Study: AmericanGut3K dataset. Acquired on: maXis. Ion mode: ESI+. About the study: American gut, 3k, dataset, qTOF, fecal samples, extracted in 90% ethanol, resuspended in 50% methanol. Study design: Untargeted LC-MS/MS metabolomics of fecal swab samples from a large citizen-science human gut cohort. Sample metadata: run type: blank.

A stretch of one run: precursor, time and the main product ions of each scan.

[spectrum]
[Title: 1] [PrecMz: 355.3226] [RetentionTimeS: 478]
75.0253; 12
95.0146; 14
114.0805; 10
131.0872; 12
295.2837; 13
313.2890; 28
331.3024; 100
332.3092; 13
338.3479; 12
355.3218; 12

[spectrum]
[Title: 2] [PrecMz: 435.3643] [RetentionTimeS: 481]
98.9836; 100
99.1186; 11
116.9937; 17
223.0578; 8
223.1147; 6
267.1803; 7
323.1652; 7
363.8766; 7
410.2729; 9
433.2984; 19

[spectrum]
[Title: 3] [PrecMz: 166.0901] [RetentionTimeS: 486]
83.0587; 6
123.0949; 10
124.0598; 7
124.0858; 100
125.0873; 18
161.1839; 6

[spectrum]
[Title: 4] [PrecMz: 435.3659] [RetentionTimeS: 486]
98.9847; 100
179.0011; 9
180.9793; 12
190.9019; 9
194.9958; 23
229.0002; 8
281.0991; 8
325.2955; 8
376.0214; 6
433.2969; 12

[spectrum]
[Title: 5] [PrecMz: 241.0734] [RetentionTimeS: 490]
85.1008; 100
225.0427; 29

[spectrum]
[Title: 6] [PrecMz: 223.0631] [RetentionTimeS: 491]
119.0508; 25
151.0231; 24
155.9768; 23
156.9824; 42
177.9503; 27
183.9707; 22
191.0037; 31
200.9740; 71
209.0138; 37
223.0641; 100

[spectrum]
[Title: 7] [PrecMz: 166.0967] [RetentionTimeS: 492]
124.0868; 100
125.0753; 7
142.9659; 9
150.0648; 6
166.0955; 88

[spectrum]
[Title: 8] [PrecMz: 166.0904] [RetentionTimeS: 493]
107.0555; 27
124.0862; 100
143.9705; 17
149.0882; 17
150.0674; 26

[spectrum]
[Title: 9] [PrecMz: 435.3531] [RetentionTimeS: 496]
98.9821; 100
113.1385; 8
156.9988; 7
197.0120; 10
213.0048; 6
255.2307; 5
365.2682; 7
417.3447; 7
433.2788; 6
433.3094; 9

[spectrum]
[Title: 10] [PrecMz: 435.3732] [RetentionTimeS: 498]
98.9839; 100
116.9914; 11
164.9806; 5
171.1011; 6
228.9938; 5
251.0857; 7
267.1880; 8
281.1076; 9
282.1078; 5
433.3067; 14

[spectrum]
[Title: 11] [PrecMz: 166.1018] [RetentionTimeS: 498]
83.0605; 6
121.0843; 6
124.0877; 100
125.0861; 10
140.9486; 11
148.0879; 15

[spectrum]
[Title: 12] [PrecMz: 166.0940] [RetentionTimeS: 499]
81.0653; 5
84.0454; 16
123.0939; 6
124.0854; 100
125.0874; 12
148.0907; 7

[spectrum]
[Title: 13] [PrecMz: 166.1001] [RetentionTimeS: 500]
83.0587; 8
84.0420; 7
124.0856; 76
125.0706; 16
125.1533; 7
142.9655; 5
147.0908; 6
148.0845; 7
166.0968; 100

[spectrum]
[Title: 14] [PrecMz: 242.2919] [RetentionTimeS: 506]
83.0834; 45
99.1161; 100
186.1007; 41

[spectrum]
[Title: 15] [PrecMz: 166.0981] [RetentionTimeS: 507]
83.0592; 5
84.0453; 7
124.0855; 100
125.0745; 10
126.0772; 7
148.0379; 6
148.1146; 8
151.0655; 8
166.0981; 60

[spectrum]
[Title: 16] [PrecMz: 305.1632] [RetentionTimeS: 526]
111.1144; 100
212.2333; 96
242.0943; 68
293.6816; 72

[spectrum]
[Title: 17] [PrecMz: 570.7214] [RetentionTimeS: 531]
102.0603; 19
158.1328; 17
175.1292; 22
228.7809; 19
287.9464; 18
484.4594; 17
533.3806; 17
567.5643; 21
568.5814; 41
570.7200; 100

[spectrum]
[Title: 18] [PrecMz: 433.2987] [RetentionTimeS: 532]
89.0632; 10
98.9840; 100
197.0133; 15
198.9901; 13
210.9872; 9
213.0046; 6
214.0060; 7
229.0007; 22
267.1709; 7
433.2998; 31

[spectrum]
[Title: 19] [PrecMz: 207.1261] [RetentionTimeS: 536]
98.0709; 8
124.0878; 11
147.0809; 8
148.0852; 30
150.0634; 8
165.1153; 38
166.0969; 7
191.0859; 8
191.1441; 6
207.1254; 100

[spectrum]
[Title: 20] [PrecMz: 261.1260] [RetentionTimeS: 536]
138.0648; 64
156.0741; 58
160.0908; 100
174.0747; 78
178.1209; 83
193.1925; 89
229.1395; 56
244.1768; 53

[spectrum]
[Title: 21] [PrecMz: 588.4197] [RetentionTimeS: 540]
117.0914; 38
201.1150; 33
234.1774; 27
267.1850; 43
310.3091; 29
331.9547; 39
558.0239; 60
585.4687; 32
585.5217; 27
586.0496; 100

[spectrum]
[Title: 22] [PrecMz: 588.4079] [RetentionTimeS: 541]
117.0869; 31
218.1428; 48
389.2690; 31
446.9321; 46
475.9986; 34
535.9432; 33
557.7315; 33
558.0268; 65
585.3167; 33
586.0414; 100

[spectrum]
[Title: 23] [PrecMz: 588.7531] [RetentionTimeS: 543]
81.0294; 47
117.0920; 44
186.1219; 58
227.2009; 34
243.9543; 31
310.3074; 61
369.2449; 36
371.9519; 41
558.0112; 95
586.0443; 100

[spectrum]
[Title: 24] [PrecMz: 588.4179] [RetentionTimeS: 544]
81.0302; 61
175.1308; 75
291.1427; 40
331.9445; 37
371.8079; 37
493.9914; 47
558.0121; 42
569.8289; 39
585.4251; 42
586.0469; 100

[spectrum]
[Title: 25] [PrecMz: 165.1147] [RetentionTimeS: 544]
82.0665; 8
84.0432; 9
105.0772; 11
123.8673; 8
124.0859; 100
138.1289; 10
147.0880; 8
148.0885; 7
165.1127; 64

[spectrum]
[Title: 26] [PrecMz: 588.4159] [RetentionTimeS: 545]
115.0784; 67
175.1311; 60
190.8996; 60
190.9736; 44
215.1447; 45
227.9281; 44
244.1644; 59
265.9553; 45
310.3129; 45
586.0496; 100

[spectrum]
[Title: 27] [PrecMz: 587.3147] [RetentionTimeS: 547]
89.0572; 60
117.0896; 55
247.8209; 68
274.9283; 57
287.2011; 64
335.2288; 81
363.0621; 58
476.1885; 72
531.2454; 96
558.0042; 100

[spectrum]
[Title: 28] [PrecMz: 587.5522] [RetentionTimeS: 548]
117.0915; 32
175.1300; 12
246.2250; 15
262.2011; 12
350.9617; 12
558.0090; 14
585.4409; 27
585.5933; 12
586.0380; 26
587.5531; 100

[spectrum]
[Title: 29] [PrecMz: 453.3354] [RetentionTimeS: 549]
187.0366; 73
205.0444; 5
281.1128; 4
284.8118; 8
290.9958; 5
341.3045; 6
399.1374; 5
409.4047; 4
451.3426; 5
453.3316; 100

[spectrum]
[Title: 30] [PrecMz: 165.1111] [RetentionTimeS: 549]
84.0430; 22
94.0645; 10
121.0770; 8
123.0826; 14
124.0871; 100
125.0707; 9
147.0954; 12
148.0884; 19
165.1073; 46

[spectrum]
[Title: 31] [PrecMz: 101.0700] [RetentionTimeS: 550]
100.0762; 12
101.0315; 3
101.0700; 100

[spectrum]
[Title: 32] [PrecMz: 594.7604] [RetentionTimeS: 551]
117.0877; 44
175.1296; 13
186.1243; 29
233.1716; 16
291.2225; 15
309.2279; 13
309.3250; 18
310.3141; 100
327.3302; 25
592.5624; 15

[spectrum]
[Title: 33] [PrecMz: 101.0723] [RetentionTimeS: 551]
82.9348; 6
101.0699; 100

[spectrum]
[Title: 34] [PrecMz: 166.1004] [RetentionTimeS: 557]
83.0583; 5
108.0019; 2
120.0823; 2
124.0864; 73
125.0716; 8
127.1345; 2
142.9668; 2
148.0799; 4
149.0750; 4
166.0970; 100

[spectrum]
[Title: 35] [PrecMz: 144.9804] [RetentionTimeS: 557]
85.0394; 2
86.0609; 3
104.0446; 16
121.9412; 3
121.9654; 100
122.9617; 2
129.0273; 2
131.9617; 12
144.9818; 14

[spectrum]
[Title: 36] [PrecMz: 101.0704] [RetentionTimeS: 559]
85.0654; 3
101.0702; 100

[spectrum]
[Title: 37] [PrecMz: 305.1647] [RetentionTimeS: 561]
113.0523; 72
136.1136; 50
175.1213; 39
199.0934; 56
203.1801; 70
212.2464; 93
282.8347; 54
303.1558; 100
303.1883; 48

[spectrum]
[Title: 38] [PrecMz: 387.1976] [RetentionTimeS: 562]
114.0614; 7
151.1123; 7
284.2652; 7
341.1775; 12
343.2097; 9
368.0011; 8
385.2498; 34
385.2871; 11
385.3066; 10
387.1995; 100

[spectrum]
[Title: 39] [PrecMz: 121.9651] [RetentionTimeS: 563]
107.0631; 10
121.9653; 100

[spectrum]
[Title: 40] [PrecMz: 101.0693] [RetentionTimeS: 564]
100.0751; 17
100.1067; 5
101.0698; 100

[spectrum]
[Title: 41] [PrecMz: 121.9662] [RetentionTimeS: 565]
81.0690; 22
121.9653; 100

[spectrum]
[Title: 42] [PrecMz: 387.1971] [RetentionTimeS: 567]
80.9430; 8
143.0872; 7
173.0865; 9
341.1760; 7
343.2959; 7
354.1353; 10
371.2281; 10
385.2559; 42
385.3458; 26
387.1996; 100

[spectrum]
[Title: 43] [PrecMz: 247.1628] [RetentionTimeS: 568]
107.0566; 5
124.0861; 100
136.0852; 7
152.1130; 6
163.0980; 7
165.1095; 10
189.1168; 12
208.0775; 6
211.0742; 8
247.1633; 10

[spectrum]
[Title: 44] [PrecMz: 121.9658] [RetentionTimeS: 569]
108.0669; 6
121.9644; 100

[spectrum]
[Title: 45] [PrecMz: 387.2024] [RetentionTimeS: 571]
80.9441; 6
85.0996; 10
150.1333; 8
228.0686; 9
341.1935; 9
385.1147; 10
385.1694; 6
385.2170; 13
385.2579; 30
387.1993; 100

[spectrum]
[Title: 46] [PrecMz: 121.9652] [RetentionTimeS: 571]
89.7530; 16
121.9651; 100

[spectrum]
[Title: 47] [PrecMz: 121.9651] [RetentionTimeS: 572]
121.0779; 13
121.9658; 100
122.0743; 5
122.0964; 14

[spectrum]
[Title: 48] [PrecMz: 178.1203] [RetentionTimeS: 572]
119.0470; 20
120.0523; 4
139.0492; 5
147.9868; 5
178.1216; 100

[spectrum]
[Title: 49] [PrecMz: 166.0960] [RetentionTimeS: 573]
83.0584; 5
124.0625; 2
124.0872; 63
125.0690; 12
138.1010; 2
148.0869; 7
149.0567; 2
149.0806; 3
150.0635; 2
166.0970; 100

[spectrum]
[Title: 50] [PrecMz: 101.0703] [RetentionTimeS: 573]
83.0674; 5
101.0697; 100

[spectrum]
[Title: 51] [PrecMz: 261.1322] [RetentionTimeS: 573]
80.9443; 7
138.1075; 25
180.8723; 8
192.1165; 7
220.1280; 7
232.1373; 9
261.1293; 100

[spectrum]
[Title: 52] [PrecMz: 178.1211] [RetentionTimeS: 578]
83.0592; 7
91.0557; 7
108.0668; 7
119.0474; 27
120.0506; 8
136.0815; 12
149.9547; 5
161.0722; 8
178.1225; 100

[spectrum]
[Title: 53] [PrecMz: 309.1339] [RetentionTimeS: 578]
123.0388; 10
163.1209; 6
165.0528; 8
170.0295; 6
212.2284; 7
232.1036; 7
264.1578; 9
295.1233; 7
307.1620; 11
309.1297; 100

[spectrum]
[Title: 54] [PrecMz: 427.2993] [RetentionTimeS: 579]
90.9738; 12
168.0340; 13
225.1850; 8
226.9550; 11
256.8930; 8
343.9658; 8
348.3617; 11
368.9622; 9
425.2988; 20
427.3021; 100

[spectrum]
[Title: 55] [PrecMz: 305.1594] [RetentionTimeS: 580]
80.9471; 10
91.0521; 5
114.0630; 6
138.1041; 8
186.0709; 5
212.2362; 12
214.2423; 10
289.1266; 6
303.1442; 14
305.1563; 100

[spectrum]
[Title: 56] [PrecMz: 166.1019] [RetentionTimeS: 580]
83.0572; 3
84.0460; 4
85.0386; 4
107.0586; 3
124.0863; 100
125.0706; 14
138.0461; 5
142.9639; 4
148.0851; 9
149.0760; 6

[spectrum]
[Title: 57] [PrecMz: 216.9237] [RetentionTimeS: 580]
80.9355; 51
131.0718; 90
145.0984; 100
147.0558; 67
178.0954; 54
199.1044; 64
215.1173; 62

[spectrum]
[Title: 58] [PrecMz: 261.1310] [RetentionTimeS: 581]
122.0692; 5
131.0827; 4
137.0903; 6
176.1209; 5
179.0394; 4
188.1303; 6
220.8594; 3
261.1307; 100

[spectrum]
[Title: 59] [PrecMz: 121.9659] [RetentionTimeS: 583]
121.0733; 3
121.9384; 4
121.9654; 100
122.0646; 6
122.0961; 18

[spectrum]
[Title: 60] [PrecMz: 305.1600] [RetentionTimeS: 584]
91.0542; 5
122.0205; 8
148.9355; 8
192.0940; 6
193.0653; 6
212.2257; 7
213.2367; 6
263.1008; 8
303.1400; 10
305.1592; 100

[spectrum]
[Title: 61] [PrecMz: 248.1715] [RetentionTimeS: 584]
80.9485; 11
121.0996; 4
124.0855; 100
125.0695; 4
125.0893; 6
148.0851; 12
149.0862; 6
149.1142; 7
162.1013; 7
206.1286; 4

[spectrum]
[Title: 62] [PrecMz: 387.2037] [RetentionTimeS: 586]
151.0111; 6
216.9231; 6
242.8395; 6
258.0302; 6
329.1785; 5
341.1683; 8
341.1968; 19
342.1958; 6
385.2632; 24
387.1989; 100

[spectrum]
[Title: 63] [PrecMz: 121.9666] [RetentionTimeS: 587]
95.0590; 6
121.9652; 100

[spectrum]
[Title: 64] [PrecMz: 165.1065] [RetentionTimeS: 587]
83.0638; 14
84.0442; 8
123.0801; 8
124.0855; 100
132.0672; 6
148.0849; 24
149.0897; 10

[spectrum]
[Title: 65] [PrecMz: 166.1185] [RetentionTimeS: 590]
83.0585; 4
84.0432; 4
94.0395; 4
107.0591; 5
109.0405; 3
123.0762; 4
124.0860; 100
125.0786; 11
148.0806; 3
151.0638; 4

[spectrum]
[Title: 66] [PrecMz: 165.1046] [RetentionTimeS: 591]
83.0599; 21
123.0909; 4
124.0867; 100
125.0732; 14
134.0244; 7
147.0957; 15
148.0839; 31

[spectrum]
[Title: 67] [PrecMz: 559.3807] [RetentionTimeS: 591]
87.0439; 14
90.9736; 8
226.9497; 13
284.8170; 8
298.9817; 8
421.8398; 9
515.3160; 8
538.5245; 8
557.3940; 9
559.3830; 100

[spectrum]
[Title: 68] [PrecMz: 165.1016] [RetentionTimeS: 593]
77.0401; 12
83.0593; 28
107.0583; 12
124.0864; 100
125.0664; 15
125.0880; 19
137.1020; 9
139.0891; 21
147.0885; 17
151.9929; 15

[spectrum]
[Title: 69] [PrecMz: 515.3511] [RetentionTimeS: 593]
117.0692; 6
140.0689; 6
206.8866; 6
243.9389; 6
318.2121; 7
351.0096; 6
400.7379; 7
446.9237; 6
513.3558; 7
515.3532; 100

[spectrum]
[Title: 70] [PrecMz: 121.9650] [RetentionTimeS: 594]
103.9529; 2
105.8458; 2
118.0200; 3
121.9650; 100

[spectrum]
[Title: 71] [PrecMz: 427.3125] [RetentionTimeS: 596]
87.0473; 44
90.0499; 47
90.9765; 100
158.9534; 36
177.0100; 34
184.8920; 37
217.0461; 36
258.9642; 51
383.9403; 33
425.3264; 41

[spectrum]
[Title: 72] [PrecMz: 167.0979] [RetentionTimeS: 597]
85.0715; 4
107.0615; 3
109.0742; 5
124.0865; 100
125.0873; 14
126.0710; 5
126.0981; 10
149.0749; 14
151.0107; 4
167.1006; 28

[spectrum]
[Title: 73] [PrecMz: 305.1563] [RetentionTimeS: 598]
80.9470; 19
91.0534; 8
147.0191; 7
168.0344; 14
190.0137; 15
190.0333; 10
212.2329; 18
303.1591; 14
303.1918; 7
305.1585; 100

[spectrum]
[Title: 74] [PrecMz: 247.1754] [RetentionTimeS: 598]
80.9446; 3
112.9552; 3
124.0858; 100
125.0887; 13
125.9777; 3
149.0725; 2
162.9958; 3
165.1139; 7
190.0179; 5
206.1417; 5

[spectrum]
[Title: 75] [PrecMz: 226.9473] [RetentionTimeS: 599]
80.9497; 5
82.9439; 3
90.9759; 100
158.9637; 47
159.0736; 4
168.0408; 4
184.2032; 11
201.0972; 3
208.1143; 4
211.1272; 3

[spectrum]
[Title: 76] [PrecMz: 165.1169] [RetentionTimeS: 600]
82.0648; 3
83.0582; 11
123.0880; 3
124.0870; 45
125.0617; 4
134.0574; 3
147.0924; 4
148.0844; 7
165.1136; 100

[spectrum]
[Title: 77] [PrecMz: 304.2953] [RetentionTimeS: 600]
91.0531; 12
109.0643; 11
138.9017; 13
168.0344; 22
173.0787; 12
212.2362; 20
213.2397; 14
218.9563; 11
234.9919; 12
304.2998; 100

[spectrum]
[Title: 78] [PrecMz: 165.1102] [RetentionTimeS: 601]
80.9458; 3
122.0951; 10
123.0927; 4
124.0871; 100
125.0779; 15
135.1026; 6
147.0900; 7
149.0766; 6
149.1062; 4
165.1113; 69

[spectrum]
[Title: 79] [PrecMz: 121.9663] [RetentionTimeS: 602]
80.9403; 3
103.9541; 3
121.9653; 100

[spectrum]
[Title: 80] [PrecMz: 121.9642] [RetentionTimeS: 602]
82.0628; 3
98.9500; 3
121.9650; 100

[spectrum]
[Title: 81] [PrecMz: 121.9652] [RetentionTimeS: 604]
95.0692; 4
121.9662; 100

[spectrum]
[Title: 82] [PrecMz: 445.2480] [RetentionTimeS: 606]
107.9678; 15
216.9234; 12
218.9255; 15
233.0291; 18
304.9674; 12
315.0397; 16
320.1505; 14
443.1952; 18
443.2989; 72
443.3414; 100

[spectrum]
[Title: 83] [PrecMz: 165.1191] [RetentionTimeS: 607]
81.0403; 8
83.0613; 17
84.0451; 9
124.0872; 100
125.0691; 10
125.0917; 9
137.0728; 14
147.0938; 6
148.0852; 26
149.0892; 7

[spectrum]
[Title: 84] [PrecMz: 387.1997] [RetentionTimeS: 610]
82.9444; 4
190.9757; 7
202.8945; 4
218.9210; 6
283.1487; 7
319.0548; 7
341.1984; 12
345.1611; 5
385.2485; 29
387.1975; 100

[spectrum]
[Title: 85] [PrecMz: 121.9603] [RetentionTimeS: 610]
82.0629; 100
107.0721; 70
113.0300; 94

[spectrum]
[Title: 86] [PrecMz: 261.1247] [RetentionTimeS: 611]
90.9744; 100
123.1055; 23
150.0716; 32
192.0791; 31
193.0089; 42
233.7727; 27
237.0616; 37

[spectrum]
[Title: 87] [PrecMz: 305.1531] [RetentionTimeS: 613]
90.9723; 45
91.0579; 78
104.0086; 51
147.9234; 29
168.0372; 53
170.0303; 27
190.0226; 77
212.2375; 100
213.2495; 30
303.1362; 52

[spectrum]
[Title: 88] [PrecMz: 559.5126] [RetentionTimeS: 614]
206.1395; 100
219.0500; 80
226.9496; 78
457.2948; 83
503.3255; 78
505.0354; 90
515.4475; 83
516.3276; 90
520.0115; 76
557.4886; 73

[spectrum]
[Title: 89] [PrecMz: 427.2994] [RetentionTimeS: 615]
82.9405; 7
90.9746; 12
91.0522; 8
190.9010; 15
215.0995; 6
222.9830; 9
226.9474; 13
291.1586; 11
301.1451; 8
427.3054; 100

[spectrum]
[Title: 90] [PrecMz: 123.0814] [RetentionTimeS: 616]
80.9461; 31
83.0602; 100
107.0601; 51

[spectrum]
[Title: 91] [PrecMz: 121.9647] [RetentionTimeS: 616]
121.9653; 100
122.0693; 7
122.0975; 12
122.2557; 4

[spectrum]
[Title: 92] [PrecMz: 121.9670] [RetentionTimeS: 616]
80.9383; 1
103.9582; 2
108.9402; 2
121.9655; 100

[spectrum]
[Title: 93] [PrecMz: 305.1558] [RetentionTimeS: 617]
82.0255; 9
91.0539; 7
104.0064; 6
169.0424; 6
170.0322; 6
190.0202; 17
212.2337; 9
258.0099; 10
303.1473; 6
305.1557; 100

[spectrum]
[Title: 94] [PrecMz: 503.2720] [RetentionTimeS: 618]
87.0429; 34
133.0814; 32
172.9603; 45
234.0311; 29
441.2441; 35
497.0280; 32
500.4315; 30
501.2460; 34
501.3398; 100
501.3828; 68

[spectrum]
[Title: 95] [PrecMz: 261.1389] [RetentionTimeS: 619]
90.9734; 100
137.1059; 70
176.0012; 79
219.1257; 73
238.9937; 64
246.1597; 55
256.7523; 91

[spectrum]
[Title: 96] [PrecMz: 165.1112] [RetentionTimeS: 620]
83.0618; 23
123.0986; 17
124.0856; 100
125.0841; 11
148.0869; 28
165.1126; 70

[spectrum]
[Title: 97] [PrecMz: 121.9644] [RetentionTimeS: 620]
103.9536; 3
108.0696; 1
121.9656; 100

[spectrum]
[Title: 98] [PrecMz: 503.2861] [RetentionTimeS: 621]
148.0095; 8
213.7709; 9
226.9552; 10
233.0322; 10
303.2381; 12
451.0287; 8
457.2673; 10
501.3253; 23
501.3607; 15
503.2855; 100

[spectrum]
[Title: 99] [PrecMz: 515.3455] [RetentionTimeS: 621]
104.0086; 100
176.9251; 80
184.8859; 73
240.9697; 100
251.1291; 76
271.1956; 61
327.1988; 63
421.0194; 88
469.3136; 61
512.4072; 83

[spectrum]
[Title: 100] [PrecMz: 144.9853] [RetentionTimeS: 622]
121.9654; 100
122.9684; 2
123.9640; 1
131.9612; 11
144.9817; 36
